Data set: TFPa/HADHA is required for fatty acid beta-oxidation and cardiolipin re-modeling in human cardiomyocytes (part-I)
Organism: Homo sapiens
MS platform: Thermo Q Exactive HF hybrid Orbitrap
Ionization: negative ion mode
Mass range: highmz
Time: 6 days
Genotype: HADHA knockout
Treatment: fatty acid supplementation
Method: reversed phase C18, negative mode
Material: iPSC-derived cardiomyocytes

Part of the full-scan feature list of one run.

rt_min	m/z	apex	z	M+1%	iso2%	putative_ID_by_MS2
3.91	1642.0154	1.4e5	1	103	49
3.91	1588.0046	1.4e5	-	-	-
3.91	1543.8056	1.4e5	1	111	48
3.91	1623.9788	1.4e5	-	-	-
3.94	1652.0261	4.8e5	1	95	73
3.96	1630.0436	1.8e6	1	97	52
3.96	1666.0292	1.9e5	1	92	-
3.96	1681.0630	1.4e5	-	-	-
3.96	1716.0449	2.9e6	1	100	55
3.96	1738.0251	1.0e6	1	101	57
3.96	1570.0568	2.8e5	1	84	-
3.96	1820.0287	1.8e5	1	97	56
3.97	1572.0645	1.3e5	-	-	-
3.98	1678.0409	1.4e5	1	100	-
4.00	1742.0573	8.6e5	1	91	51
4.00	1764.0400	3.2e5	1	103	56
4.00	1692.0438	2.6e5	1	97	-
4.01	1656.0597	9.2e5	1	95	53
4.01	1570.0586	3.6e5	1	98	51
4.01	1594.0572	1.4e5	1	107	-
4.02	1768.0754	8.0e6	1	106	59
4.02	1682.0755	4.0e6	1	100	54
4.02	1718.0593	2.5e6	1	102	54
4.02	1790.0555	1.5e6	1	109	56
4.02	1596.0736	1.2e6	1	96	51
4.02	1706.0727	1.0e6	1	100	52
4.02	1632.0578	6.7e5	1	93	52
4.02	1620.0734	5.2e5	1	102	51
4.02	1741.0444	4.5e5	-	-	-
4.02	1668.0438	3.9e5	1	79	39
4.02	1872.0592	2.1e5	1	118	65
4.02	1667.0378	1.9e5	-	-	-
4.02	1644.0522	1.4e5	1	91	-
4.03	1604.0263	1.5e5	1	94	-
4.04	1704.0565	3.0e5	1	96	-
4.04	1558.0688	2.4e5	1	90	42
4.04	1794.0815	2.2e5	1	78	45
4.04	1694.0547	1.9e5	1	58	25
4.06	1745.0793	2.7e5	1	55	22
4.06	1766.0579	1.6e5	1	107	-
4.07	1721.0808	2.0e5	1	54	23
4.15	1496.0434	2.1e5	1	77	38
4.15	1608.0588	1.5e5	1	101	54
4.15	1546.0592	1.3e5	1	81	41
4.15	1448.0709	1.4e5	1	80	37
4.17	1772.7047	1.5e5	1	86	55
4.18	1771.7014	1.3e5	-	-	-
4.20	1311.7015	1.5e5	1	81	35
4.21	1546.0579	3.4e5	1	91	-
4.21	1682.0729	2.6e5	1	96	60
4.21	1522.0596	3.6e5	1	92	43
4.22	1976.2573	1.4e5	1	121	75
4.22	1548.0749	8.3e6	1	92	45
4.22	1660.0911	7.6e5	1	98	53
4.22	1261.7406	3.5e5	1	68	28
4.22	1954.2755	2.5e5	1	118	75
4.22	1570.0557	1.0e6	1	98	65
4.22	1644.0969	2.5e5	1	97	56
4.22	1652.0622	1.5e5	1	100	51
4.22	1598.0900	1.4e5	1	100	50
4.26	1241.7383	2.1e5	1	77	-
4.36	1285.7643	9.9e5	1	70	-
4.36	1672.0751	6.4e5	1	75	39
4.36	1565.0642	5.9e5	1	76	36
4.36	1671.0701	3.8e5	-	-	-
4.36	1564.0595	2.3e5	-	-	-
4.36	1693.0492	1.9e5	1	153	-
4.36	1227.7490	6.4e5	-	-	-
4.37	1225.7429	2.3e6	1	69	-
4.37	1261.7195	5.8e5	1	67	58
4.37	1271.7483	3.2e5	1	69	29
4.37	1287.7701	2.9e5	-	-	-
4.37	1288.7347	2.0e5	1	69	31
4.37	1228.7517	1.9e5	1	25	6
4.38	1615.0801	4.7e5	1	91	48
4.38	1744.0715	3.6e5	1	90	50
4.38	1697.0826	1.6e5	-	-	-
4.39	1721.0850	4.2e5	-	-	-
4.40	1722.0907	2.4e6	1	97	54
4.40	1794.0859	1.1e6	1	108	64
4.40	1686.1056	9.6e5	1	88	49
4.42	1772.1057	5.3e7	1	104	59
4.42	1749.1095	3.7e6	1	58	21
4.42	1647.0694	9.9e5	1	96	-
4.42	1558.0226	3.9e5	1	94	58
4.42	1772.3955	3.6e5	-	-	-
4.42	1712.1223	3.5e5	1	105	49
4.42	1658.0749	2.0e5	1	77	-
4.42	1684.0904	1.8e5	1	95	-
4.42	1774.3382	1.7e5	-	-	-
4.42	1773.4805	1.6e5	1	87	-
4.42	1771.8118	2.5e5	2	118	-
4.42	1211.7414	2.3e5	1	84	36
4.42	1777.1203	1.2e6	1	24	6
4.42	1773.4011	3.9e5	1	65	29
4.42	1752.1183	3.0e5	1	26	-
4.42	1771.7281	1.9e5	1	89	-
4.42	1583.0229	1.6e5	-	-	-
4.43	1748.1061	3.7e6	-	-	-
4.43	1608.0583	9.5e6	1	90	49
4.43	1798.1184	1.5e6	1	97	-
4.43	1444.0116	5.1e5	1	80	38	C76H149O20P2-
4.43	1584.0510	3.9e5	-	-	-
4.43	1770.0870	3.3e5	1	84	-
4.45	1800.1259	7.9e5	1	46	12
4.45	1641.0957	4.5e5	1	103	-
4.45	1604.1140	2.0e5	1	106	53
4.46	1634.0739	5.5e6	1	97	52
4.46	1470.0274	1.0e6	1	85	43
4.46	1665.0957	5.8e5	1	98	61
4.46	1691.1136	4.5e5	1	97	48
4.46	1697.0843	8.7e5	1	104	-
4.47	1660.0903	2.8e5	1	99	60
4.47	1719.0609	1.6e5	1	95	-
4.48	1590.0729	2.7e5	1	103	-
4.48	1527.0634	2.4e5	1	84	53
4.48	1668.1170	1.8e5	1	31	-
4.49	1496.0439	6.4e6	1	90	44	C80H153O20P2-
4.49	1611.0774	1.4e6	1	54	22
4.49	1559.0525	8.0e5	1	89	47
4.49	1673.0840	4.8e5	-	-	-
4.49	1574.0890	4.1e5	1	100	46
4.49	1616.0894	3.8e5	1	123	-
4.49	1643.1102	3.1e5	1	49	20
4.49	1566.0741	3.1e5	1	102	-
4.49	1535.0528	3.0e5	1	92	49
4.49	1622.0585	2.5e5	1	123	-
4.49	1553.0803	2.3e5	1	92	53
4.49	1509.0371	2.1e5	1	88	54
4.49	1503.0636	2.0e5	1	95	48
4.51	1614.0767	1.7e5	-	-	-
4.51	1585.0686	1.2e6	1	95	50
4.51	1674.0929	8.3e5	1	89	48
4.51	1699.0970	6.6e5	1	94	51
4.51	1598.0625	2.7e5	1	99	58
4.51	1607.0478	2.5e5	-	-	-
4.51	1726.1137	2.3e5	1	42	11
4.51	1632.0530	1.3e5	1	82	-
4.51	1649.0838	6.2e5	1	63	29
4.51	1593.0933	3.8e5	1	55	-
4.51	1696.0741	2.7e5	-	-	-
4.51	1670.0506	1.7e5	1	115	86
4.53	1646.0515	1.8e5	-	-	-
4.54	1624.0779	4.4e5	1	91	50
4.54	1542.0746	1.7e5	1	99	-
4.54	1618.1093	4.1e5	1	92	49
4.54	1592.0881	3.9e5	-	-	-
4.54	1640.0934	1.5e5	-	-	-
4.56	1568.0912	8.4e5	1	93	49
4.56	1590.0717	2.9e5	1	97	-
4.56	1622.1439	2.3e5	1	97	-
4.56	1608.1289	1.4e5	1	97	49
4.56	1544.0714	1.7e5	1	82	35
4.57	1555.0952	1.3e5	1	104	51
4.59	1511.0744	1.6e5	1	92	-
4.59	1543.1504	2.1e5	1	91	51
4.60	1489.0966	5.8e5	1	89	68
4.60	1540.1162	2.3e5	1	55	21
4.60	1532.1366	3.3e5	1	83	-
4.61	1798.8978	1.7e5	1	55	-
4.61	1446.6131	1.7e5	2	164	-
4.61	1798.3973	1.6e5	1	84	32
4.63	1464.1500	4.7e6	1	88	44
4.63	1450.1343	1.8e6	1	91	44
4.63	1590.1323	9.9e5	1	96	53
4.63	1517.1264	6.9e5	1	99	55
4.63	1476.1012	3.4e5	1	105	104
4.63	1546.1534	3.3e5	1	87	44
4.63	1503.1124	2.7e5	1	82	56
4.63	1492.1110	2.3e5	1	56	-
4.63	1440.1069	2.2e5	-	-	-
4.63	1534.1446	1.4e5	1	37	14
4.65	1441.1027	2.1e5	1	96	51
4.65	1672.1379	1.3e5	1	83	47
4.67	1515.1128	8.8e5	1	91	-
4.67	1537.0922	3.0e5	1	101	-
4.68	1701.1168	2.1e5	1	110	57
4.68	1600.0803	1.4e5	1	87	56
4.69	1648.0757	2.2e5	1	99	-
4.69	1568.0866	2.0e5	1	93	-
4.69	1626.0955	5.4e5	1	92	51
4.69	1594.1020	2.9e5	1	76	41
4.69	1618.1057	1.7e5	1	96	89
4.70	1518.0748	1.2e6	1	91	56
4.70	1543.0581	2.3e5	-	-	-
4.70	1593.0915	1.7e5	-	-	-
4.70	1570.0968	1.5e5	1	72	-
4.72	1470.0763	1.1e6	1	86	41
4.72	1207.7696	1.0e6	1	69	30
4.72	1540.0536	8.3e5	1	88	51
4.72	1493.1334	3.8e5	1	84	-
4.72	1456.0604	3.3e5	1	85	39
4.73	1233.7846	6.4e5	1	70	28
4.73	1495.1436	1.7e5	-	-	-
4.74	1563.1096	2.2e5	1	71	-
4.75	1496.0905	1.4e5	1	90	-
4.77	1566.0664	2.4e5	1	87	69
4.77	1593.0922	1.3e5	-	-	-
4.77	1544.0889	3.0e5	1	87	52
4.78	1508.0922	2.2e5	1	90	41
4.79	1259.8000	3.9e5	1	77	32
4.79	1701.1158	3.8e5	1	102	57
4.79	1798.1186	1.6e5	1	105	62
4.79	1645.1284	1.5e5	1	97	53
4.79	1619.1115	1.4e6	1	97	-
4.79	1776.1372	8.3e5	1	108	59
4.79	1522.1070	3.9e5	1	88	45
4.79	1802.1518	1.6e5	1	104	63
4.80	1452.0435	3.4e5	1	95	46
4.80	1609.0660	1.9e5	1	105	61
4.81	1669.1270	1.0e6	1	100	56
4.82	1502.0592	6.4e5	1	98	49
4.84	1608.1219	1.3e6	1	100	51
4.84	1558.1059	5.8e5	1	97	-
4.84	1545.1658	1.8e5	1	86	48
4.84	1690.1242	1.3e5	1	91	52
4.84	1622.1364	4.4e6	1	95	50
4.84	1572.1213	1.8e6	1	95	-
4.84	1704.1391	1.5e5	1	112	62
4.86	1621.1237	8.3e5	-	-	-
4.86	1528.0742	4.5e5	1	98	51
4.86	1594.1044	2.4e5	1	97	-
4.88	1648.1514	6.5e5	1	93	49
4.88	1570.1016	3.7e5	1	86	-
4.88	1634.1372	2.4e5	1	96	55
4.88	1645.1257	1.6e5	-	-	-
4.88	1646.1343	3.7e5	1	88	-
4.88	1478.0583	2.1e5	1	99	48
4.89	1598.1354	1.1e6	1	84	45
4.89	1584.1213	3.8e5	1	97	47
4.89	1554.0886	2.1e5	1	100	56
4.89	1596.1182	4.8e5	1	88	-
4.89	1674.1681	2.9e5	1	106	63
4.89	1534.1033	2.7e5	1	92	50
4.89	1446.0739	1.4e5	1	90	49
4.90	1611.1404	5.3e5	1	53	19
4.90	1504.0743	4.0e5	1	95	45
4.90	1550.1272	3.5e5	1	47	28
4.90	1624.1517	1.7e6	1	100	54
4.94	1574.1375	6.3e6	1	95	49
4.94	1560.1219	1.6e6	1	93	47
4.94	1656.1410	1.5e5	1	101	59
4.94	1908.8890	2.7e5	2	237	-
4.95	1546.1059	2.2e6	1	93	-
4.95	1496.0698	1.4e6	1	93	46
4.95	1313.7945	1.9e5	1	79	33
4.95	1507.0949	1.2e6	1	92	45
4.95	1568.0878	1.4e5	1	86	-
4.95	1255.7792	1.3e5	1	30	10
4.97	1253.7729	4.2e5	1	72	-
4.97	1489.0485	4.2e5	1	92	48
4.97	1528.0598	2.6e5	1	89	-
4.97	1500.0753	4.3e6	1	90	42
4.97	1539.0842	9.1e5	1	89	46
4.97	1600.1528	7.9e5	1	96	50
4.97	1586.1372	3.1e5	1	96	46
4.97	1578.0877	2.7e5	-	-	-
4.99	1533.1116	1.1e6	1	95	45
4.99	1522.0853	6.4e5	1	93	-
5.00	1572.1205	2.0e6	1	94	-
5.00	1626.1675	1.6e6	1	104	53
5.00	1612.1523	5.9e5	1	101	53
5.00	1526.0924	3.3e5	1	87	-
5.00	1579.0939	2.3e5	-	-	-
5.00	1595.1061	1.8e5	-	-	-
5.00	1515.0637	6.5e5	1	93	46
5.02	1548.1010	2.9e6	1	96	49
5.03	1630.0973	1.4e5	1	107	61
5.03	1554.0736	8.6e5	1	89	66
5.03	1279.8264	2.3e5	1	81	36
5.03	1530.0545	2.0e6	1	98	48
5.03	1542.0860	2.3e5	1	54	21
5.04	1480.0407	6.9e5	1	95	44
5.04	1580.0941	2.2e5	1	82	-
5.04	1552.0307	2.0e5	1	92	-
5.05	1512.0431	4.0e5	1	97	50
5.05	1504.0605	2.1e5	-	-	-
5.06	1505.0647	2.1e5	-	-	-
5.06	1472.0706	1.5e5	1	84	42
5.06	1462.0261	1.4e5	1	110	59
5.08	1498.0849	4.5e5	1	95	-
5.08	1554.1109	2.5e5	-	-	-
5.08	1480.0759	2.4e5	-	-	-
5.08	1576.1299	2.3e5	1	57	-
5.08	1512.0780	1.6e5	-	-	-
5.08	1590.1547	1.5e5	1	89	47
5.09	1626.1688	7.5e5	1	98	55
5.09	1608.1595	5.4e5	1	100	57
5.09	1612.1550	4.0e5	1	91	51
5.09	1594.1378	2.8e5	1	99	-
5.09	1602.1443	1.3e5	-	-	-
5.11	1524.1014	1.7e6	1	95	47
5.11	1482.0548	6.4e5	1	92	43	C82H151N2O16P2-
5.11	1556.1058	5.0e5	1	89	49
5.11	1506.0899	4.9e5	1	97	49
5.11	1514.0585	2.5e5	1	92	49
5.11	1634.1756	2.3e5	1	97	-
5.11	1599.1421	2.0e5	-	-	-
5.11	1606.1226	1.5e5	1	84	-
5.14	1551.1195	2.9e5	-	-	-
5.17	1582.1362	1.6e5	-	-	-
5.17	1636.1885	1.5e5	1	87	75
5.17	1596.1678	1.3e5	1	98	-
5.17	1610.1744	1.7e5	1	92	-
5.18	1594.1828	1.3e5	-	-	-
5.19	1515.0793	1.5e5	-	-	-
5.19	1595.1903	1.3e5	-	-	-
5.19	1492.1024	5.5e5	-	-	-
5.19	1464.0765	4.4e5	-	-	-
5.19	1488.0413	2.9e5	1	82	-
5.21	1490.0978	1.2e6	1	101	-
5.21	1465.0738	5.3e5	-	-	-
5.21	1512.0622	3.6e5	1	92	70
5.21	1493.1043	2.1e5	1	46	28
5.21	1468.0138	7.1e5	1	95	49
5.21	1466.0511	2.6e5	1	32	-
5.21	1397.0070	1.7e5	1	58	-
5.22	1468.1169	3.0e5	1	89	48
5.22	1985.3294	1.6e5	1	114	77
5.23	1446.0336	2.1e7	1	93	44
5.23	1261.8149	2.5e6	1	77	31
5.23	1516.1095	6.8e5	1	101	46
5.23	1369.0523	1.9e5	1	81	42
5.23	1446.2463	1.4e5	1	96	46
5.25	1453.1117	4.7e6	1	93	46
5.25	1472.0488	1.4e7	1	96	46
5.25	1235.7996	1.0e6	1	71	28
5.25	1506.0887	5.0e5	1	81	-
5.25	1520.2159	4.0e5	1	89	47
5.25	1542.1260	2.8e5	1	94	49
5.25	1494.0216	2.0e5	1	99	55
5.26	1564.0940	3.7e5	1	96	50
5.26	1490.0597	3.4e5	1	100	-
5.26	1599.2100	1.4e5	1	93	51
5.27	1479.1271	4.4e6	1	95	45
5.28	1498.0640	1.4e7	1	95	48	C86H151N2O14P2-
5.28	1532.1048	1.3e6	1	99	49
5.28	1558.1193	8.5e5	1	96	49
5.28	1590.1090	7.6e5	1	100	57
5.28	1516.0732	7.0e5	1	96	49
5.28	1571.1749	2.9e5	1	84	108
5.28	1520.0389	2.6e5	1	109	57
5.28	1538.0766	2.1e5	1	82	101
5.28	1492.1139	2.0e5	1	103	-
5.28	1497.1403	1.6e5	-	-	-
5.28	1423.0270	1.5e5	1	71	32
5.28	1395.0651	1.4e5	1	94	43
5.28	1526.0860	2.3e5	-	-	-
5.30	1523.1791	2.7e5	1	91	42
5.31	1482.0910	6.8e6	1	93	45
5.31	1524.0784	9.5e5	1	90	-
5.31	1574.1351	4.0e5	1	104	-
5.31	1348.0769	2.8e5	1	92	44
5.32	1526.1393	4.5e6	1	90	47
5.32	1456.0744	2.9e5	1	95	-
5.32	1602.1657	2.1e5	1	105	-
5.33	1512.1218	1.4e6	1	92	44
5.33	1448.0491	7.4e5	1	92	42
5.33	1608.1392	1.5e5	1	97	55
5.33	1522.1088	1.3e5	-	-	-
5.34	1432.0753	6.8e5	1	91	41
5.35	1509.1080	6.8e5	-	-	-
5.36	1552.1533	2.3e6	1	94	50
5.36	1538.1380	8.1e5	1	92	45
5.36	1458.0898	5.5e5	1	86	42
5.39	1661.1746	2.3e5	1	54	-
5.40	1578.1679	1.8e7	1	96	50
5.40	1564.1533	2.8e6	1	94	50
5.40	1500.1010	4.4e5	1	92	48
5.40	1486.1127	3.1e5	1	35	-
5.40	1550.1160	2.8e5	1	91	-
5.40	1660.1719	2.2e5	-	-	-
5.42	1352.4431	1.3e5	1	58	-
5.42	1508.1057	7.2e5	-	-	-
5.42	1496.1060	2.3e5	1	104	46
5.44	1628.1831	1.1e6	1	97	-
5.44	1614.1679	3.1e5	1	101	-
5.45	1604.1836	1.5e6	1	95	50
5.45	1590.1690	5.2e5	1	92	51
5.45	1274.0403	3.8e5	1	86	40
5.45	1678.2006	1.4e5	1	104	-
5.47	1304.0508	2.4e6	1	85	40
5.47	1630.1982	2.0e6	1	96	51
5.47	1286.0403	1.2e6	1	87	42
5.47	1552.1313	1.1e6	1	94	48
5.47	1654.1999	9.8e5	1	103	57
5.47	1616.1843	8.0e5	1	93	46
5.47	1330.0658	6.4e5	1	79	42
5.47	1534.1206	4.4e5	1	99	-
5.47	1228.0197	4.1e5	1	75	37
5.47	1640.1851	4.0e5	1	101	57
5.47	1576.1328	3.2e5	1	85	-
5.47	1680.2118	2.0e5	1	95	46
5.47	1602.1588	1.9e5	1	90	-
5.47	1312.0561	1.3e5	1	96	46
5.48	1262.0404	1.2e6	1	79	38
5.50	1254.0357	1.9e6	1	81	36
5.50	1510.1213	6.2e5	1	99	51
5.52	1434.0550	9.8e5	1	84	40	C78H151N2O16P2-
5.52	1476.1019	5.3e5	1	96	48
